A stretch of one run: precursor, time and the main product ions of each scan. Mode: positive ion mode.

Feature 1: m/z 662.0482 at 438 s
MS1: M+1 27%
123.0532 : 100 | 450.0244 : 100 | 522.0207 : 100 |
540.0472 : 100 | 596.8550 : 100

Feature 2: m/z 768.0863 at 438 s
646.0245 : 100 | 531.9951 : 75 | 136.0690 : 50 |
628.0009 : 50 | 628.0220 : 50 | 768.0964 : 50 |
532.0048 : 25 | 532.0372 : 25 | 564.9036 : 25 |
628.0396 : 25

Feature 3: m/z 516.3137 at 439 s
516.3118 : 100 | 351.2384 : 24 | 97.0269 : 12 |
205.0633 : 12 | 232.0701 : 12 | 351.2121 : 12 |
498.1622 : 12 | 498.2030 : 12

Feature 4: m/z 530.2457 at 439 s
530.2463 : 100 | 97.0297 : 75 | 70.0645 : 50 |
123.0547 : 50 | 136.0591 : 50 | 399.1467 : 50 |
98.0261 : 25 | 136.0657 : 25 | 227.0964 : 25 |
267.0956 : 25 | 274.1345 : 25 | 348.0616 : 25 |
348.0774 : 25 | 399.1692 : 25 | 417.1702 : 25 |
512.1597 : 25 | 512.1883 : 25 | 512.2328 : 25 |
516.2991 : 25 | 516.3246 : 25

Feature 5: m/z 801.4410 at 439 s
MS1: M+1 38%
801.4531 : 100 | 673.3522 : 6 | 798.9409 : 3 |
798.9805 : 3

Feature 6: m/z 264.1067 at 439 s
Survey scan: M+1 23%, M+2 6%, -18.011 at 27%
69.0368 : 100 | 76.0373 : 100 | 84.0457 : 100 |
97.0312 : 100 | 134.0620 : 100 | 134.0734 : 100 |
138.0581 : 100 | 68.0526 : 50 | 84.0405 : 50 |
85.0457 : 50 | 98.0610 : 50 | 117.0460 : 50 |
126.0455 : 50 | 130.0605 : 50 | 131.0576 : 50 |
143.0626 : 50 | 186.9587 : 50

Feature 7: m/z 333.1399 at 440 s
136.0593 : 100 | 123.0565 : 95 | 124.0546 : 20 |
137.0626 : 19 | 97.0284 : 13 | 106.0272 : 13 |
80.0480 : 9 | 78.0329 : 7

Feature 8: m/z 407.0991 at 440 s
138.0565 : 100 | 126.0550 : 54 | 204.0867 : 34 |
168.0616 : 27 | 186.0759 : 27 | 144.0644 : 23 |
84.0405 : 7 | 98.0610 : 4

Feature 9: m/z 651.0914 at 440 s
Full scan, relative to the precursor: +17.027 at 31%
500.0559 : 100 | 306.0457 : 63 | 204.0907 : 35 |
112.0516 : 28 | 288.0290 : 21 | 482.0611 : 21 |
168.0634 : 14 | 186.0836 : 14 | 386.0253 : 14 |
138.0515 : 7 | 229.1001 : 7 | 386.0060 : 7 |
498.4828 : 7 | 499.9962 : 7 | 633.0616 : 7

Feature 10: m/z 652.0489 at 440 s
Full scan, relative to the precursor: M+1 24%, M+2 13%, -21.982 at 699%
448.9673 : 100 | 652.0576 : 25 | 501.0431 : 19 |
288.0314 : 9 | 307.0372 : 9 | 307.0544 : 9 |
328.0230 : 9 | 336.9448 : 9 | 350.9993 : 9 |
369.0137 : 9 | 500.0402 : 9 | 500.0622 : 9 |
500.0810 : 9 | 84.0392 : 5 | 112.0501 : 5 |
222.9147 : 5 | 248.0934 : 5 | 260.0898 : 5 |
306.0481 : 5 | 327.9899 : 5 | 346.0176 : 5 |
501.0965 : 5

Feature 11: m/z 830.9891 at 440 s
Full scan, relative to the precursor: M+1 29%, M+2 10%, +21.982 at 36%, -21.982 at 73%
426.9891 : 100 | 830.9969 : 14

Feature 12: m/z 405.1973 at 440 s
97.0284 : 100 | 102.0556 : 7 | 129.1056 : 7 |
147.1130 : 7 | 258.1422 : 5 | 113.0355 : 5

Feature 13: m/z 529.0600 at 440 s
97.0298 : 100 | 123.0533 : 72 | 138.0515 : 25 |
126.0597 : 11 | 204.0827 : 11 | 168.0616 : 8 |
193.0465 : 8 | 415.0466 : 8

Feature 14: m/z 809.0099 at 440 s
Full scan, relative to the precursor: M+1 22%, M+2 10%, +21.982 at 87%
405.0109 : 100 | 97.0257 : 49 | 484.9687 : 35 |
808.9985 : 25 | 274.9684 : 19 | 307.0323 : 16 |
292.9940 : 14 | 292.9844 : 14 | 227.0607 : 8 |
501.0556 : 7 | 426.9891 : 5 | 501.0211 : 5 |
711.0339 : 5

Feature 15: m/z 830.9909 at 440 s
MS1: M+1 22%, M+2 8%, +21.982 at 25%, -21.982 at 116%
426.9920 : 100 | 830.9969 : 13

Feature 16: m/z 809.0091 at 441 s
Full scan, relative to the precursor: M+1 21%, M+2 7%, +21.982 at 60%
405.0105 : 100 | 97.0270 : 53 | 484.9714 : 43 |
292.9793 : 21 | 307.0467 : 18 | 274.9751 : 15 |
501.0174 : 8 | 711.0445 : 7 | 292.9914 : 7 |
501.0395 : 7 | 227.0668 : 5 | 325.0467 : 5 |
426.9713 : 5 | 711.0707 : 5

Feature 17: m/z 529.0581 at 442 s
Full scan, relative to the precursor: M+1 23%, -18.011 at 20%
97.0256 : 100 | 123.0532 : 59 | 178.0670 : 24 |
222.9082 : 24 | 415.0205 : 24 | 138.0464 : 12 |
222.8998 : 12 | 222.9208 : 12 | 297.1020 : 12 |
302.8995 : 12

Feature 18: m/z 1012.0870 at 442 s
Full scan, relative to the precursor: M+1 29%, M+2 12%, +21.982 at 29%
809.0137 : 100 | 204.0905 : 96 | 608.0786 : 26 |
405.0133 : 12 | 186.0681 : 9 | 405.0359 : 9 |
484.9837 : 9 | 168.0596 : 6 | 186.0796 : 6 |
608.1375 : 6

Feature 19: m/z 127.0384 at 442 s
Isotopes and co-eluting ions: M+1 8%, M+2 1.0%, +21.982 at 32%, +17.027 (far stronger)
43.0184 : 100 | 81.0340 : 100 | 53.0373 : 50 |
80.9721 : 50 | 84.0816 : 50 | 109.0258 : 50

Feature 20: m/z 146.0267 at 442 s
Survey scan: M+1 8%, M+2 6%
56.0508 : 100

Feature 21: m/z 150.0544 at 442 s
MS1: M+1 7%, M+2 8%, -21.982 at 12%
61.0101 : 100

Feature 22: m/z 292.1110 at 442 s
60.0415 : 100 | 106.0517 : 100 | 130.0476 : 67 |
60.0491 : 33 | 84.0353 : 33 | 85.0288 : 33 |
106.0430 : 33 | 145.0526 : 33 | 171.0696 : 33 |
211.0629 : 33

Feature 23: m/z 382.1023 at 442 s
170.0987 : 100 | 98.0650 : 67 | 142.1026 : 67 |
97.0214 : 33 | 125.0675 : 33 | 129.0942 : 33 |
153.0621 : 33 | 171.0696 : 33 | 182.0720 : 33 |
182.0872 : 33 | 195.0782 : 33

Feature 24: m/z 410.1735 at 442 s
138.0546 : 100 | 126.0627 : 60 | 126.0501 : 40 |
127.0523 : 40 | 127.0602 : 40 | 139.0570 : 40 |
140.0647 : 40 | 84.0481 : 20 | 128.0522 : 20 |
138.0612 : 20 | 144.0609 : 20 | 146.0698 : 20 |
151.0590 : 20 | 152.1248 : 20 | 187.0757 : 20 |
198.1124 : 20 | 198.1262 : 20 | 204.0905 : 20 |
205.0834 : 20 | 207.1007 : 20 | 312.1747 : 20

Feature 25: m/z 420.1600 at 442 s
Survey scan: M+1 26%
162.0713 : 100 | 116.0689 : 40 | 130.0412 : 40 |
228.0927 : 40 | 84.0430 : 24 | 228.0758 : 24 |
274.0856 : 24 | 291.1205 : 24 | 144.0659 : 16 |
168.0596 : 16 | 241.0805 : 16 | 258.0967 : 16 |
71.0833 : 8 | 84.0507 : 8 | 104.0985 : 8 |
144.0760 : 8 | 145.0374 : 8 | 168.0668 : 8 |
195.0703 : 8 | 196.0548 : 8 | 227.1514 : 8 |
241.0674 : 8 | 258.1147 : 8 | 259.0910 : 8 |
273.1070 : 8 | 274.0949 : 8 | 274.1042 : 8 |
357.1465 : 8 | 402.1535 : 8

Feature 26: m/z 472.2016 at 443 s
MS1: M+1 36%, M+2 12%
357.1518 : 100 | 70.0668 : 34 | 339.1275 : 34 |
129.1006 : 25 | 155.0820 : 25 | 116.0628 : 17 |
242.0983 : 17 | 242.1311 : 17 | 155.0697 : 8 |
178.0688 : 8 | 187.0738 : 8 | 214.1013 : 8 |
231.0736 : 8 | 231.0907 : 8 | 240.1279 : 8 |
242.0655 : 8 | 244.1623 : 8 | 270.0988 : 8 |
311.1155 : 8 | 339.1456 : 8 | 339.1508 : 8 |
357.0907 : 8 | 375.1391 : 8 | 454.1894 : 8

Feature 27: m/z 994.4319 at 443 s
994.4299 : 100 | 994.4653 : 74

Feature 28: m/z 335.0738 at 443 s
98.9828 : 100 | 109.0243 : 16 | 81.0302 : 12 |
173.0252 : 7 | 261.0240 : 6 | 127.0349 : 5

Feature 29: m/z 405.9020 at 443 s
97.0269 : 100 | 98.0303 : 75 | 98.9828 : 56 |
136.0640 : 56 | 84.0481 : 19 | 98.9884 : 19 |
102.0583 : 19 | 103.0231 : 19 | 130.0796 : 19 |
159.0567 : 19 | 159.0727 : 19 | 259.1317 : 19

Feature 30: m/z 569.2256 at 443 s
204.0945 : 100 | 246.1094 : 50 | 569.2336 : 50 |
70.0680 : 25 | 126.0469 : 25 | 186.0699 : 25 |
246.0940 : 25 | 312.1151 : 25 | 330.1180 : 25 |
485.1816 : 25 | 515.1980 : 25

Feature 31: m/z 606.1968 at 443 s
70.0610 : 100 | 104.0569 : 100 | 72.0760 : 50 |
136.0755 : 50 | 195.0801 : 50 | 202.0639 : 50

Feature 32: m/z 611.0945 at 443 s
204.0885 : 100 | 186.0738 : 33 | 205.0914 : 29 |
138.0530 : 15 | 168.0705 : 15 | 126.0517 : 10 |
187.0776 : 10 | 207.0825 : 10 | 222.0948 : 10 |
407.1568 : 10 | 407.1766 : 10 | 408.1612 : 10 |
408.1811 : 10 | 60.0393 : 5 | 127.0476 : 5 |
127.0539 : 5 | 145.0729 : 5 | 169.0575 : 5 |
187.0911 : 5 | 206.0888 : 5 | 221.0720 : 5 |
261.1239 : 5 | 261.1375 : 5 | 355.0675 : 5 |
356.0797 : 5 | 464.1805 : 5 | 500.0395 : 5 |
602.3466 : 5

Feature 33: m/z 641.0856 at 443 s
97.0242 : 100 | 123.0563 : 100 | 501.0456 : 100 |
204.0845 : 50 | 226.1127 : 50 | 426.2194 : 50 |
483.0328 : 50 | 501.0047 : 50 | 512.1787 : 50 |
573.3313 : 50

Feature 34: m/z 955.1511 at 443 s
348.0721 : 100 | 630.8776 : 17 | 630.8953 : 11 |
630.9376 : 11 | 346.9771 : 6 | 528.9560 : 6 |
550.9367 : 6 | 551.0917 : 6 | 551.1182 : 6 |
551.1709 : 6 | 630.8246 : 6 | 630.9164 : 6 |
752.0461 : 6 | 752.0886 : 6 | 856.9136 : 6

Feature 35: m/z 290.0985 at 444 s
46.0659 : 100 | 84.0791 : 32 | 97.0242 : 32 |
97.0311 : 32 | 244.1140 : 32 | 58.0632 : 16 |
74.0579 : 16 | 84.0417 : 16 | 100.1157 : 16

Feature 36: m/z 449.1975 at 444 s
336.9573 : 100 | 70.0622 : 67 | 145.0712 : 67 |
148.0568 : 67 | 205.0814 : 67 | 222.9124 : 67 |
102.0527 : 33 | 116.0689 : 33 | 126.0533 : 33 |
138.0514 : 33 | 139.0603 : 33 | 142.9415 : 33 |
186.0738 : 33 | 187.0681 : 33 | 187.0815 : 33 |
191.1026 : 33 | 204.0724 : 33 | 204.9003 : 33 |
205.0995 : 33 | 261.1125 : 33 | 269.1689 : 33 |
307.9880 : 33 | 326.1750 : 33 | 350.9883 : 33 |
368.9971 : 33 | 431.1656 : 33 | 431.1948 : 33

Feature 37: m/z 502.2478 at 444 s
129.0974 : 100 | 70.0622 : 40 | 130.0460 : 20 |
240.1258 : 20 | 240.1411 : 20 | 244.1558 : 20 |
264.0340 : 20 | 369.1618 : 20

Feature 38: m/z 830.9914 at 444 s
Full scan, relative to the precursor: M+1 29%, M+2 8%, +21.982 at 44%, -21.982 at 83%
426.9915 : 100

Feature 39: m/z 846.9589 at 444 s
846.9552 : 100 | 442.9605 : 92 | 442.9812 : 56 |
443.0049 : 37 | 620.8937 : 19 | 716.9056 : 19 |
734.8850 : 19 | 749.0012 : 19 | 802.0620 : 19

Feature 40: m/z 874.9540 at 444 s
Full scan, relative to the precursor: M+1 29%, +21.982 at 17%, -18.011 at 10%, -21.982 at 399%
874.9467 : 100 | 550.9006 : 53 | 550.9236 : 53 |
427.0119 : 13 | 433.2077 : 13 | 448.9846 : 13 |
550.9533 : 13 | 858.4158 : 13

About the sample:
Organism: Homo sapiens
Acquired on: ABI Sciex 6600 TripleTOF
Sample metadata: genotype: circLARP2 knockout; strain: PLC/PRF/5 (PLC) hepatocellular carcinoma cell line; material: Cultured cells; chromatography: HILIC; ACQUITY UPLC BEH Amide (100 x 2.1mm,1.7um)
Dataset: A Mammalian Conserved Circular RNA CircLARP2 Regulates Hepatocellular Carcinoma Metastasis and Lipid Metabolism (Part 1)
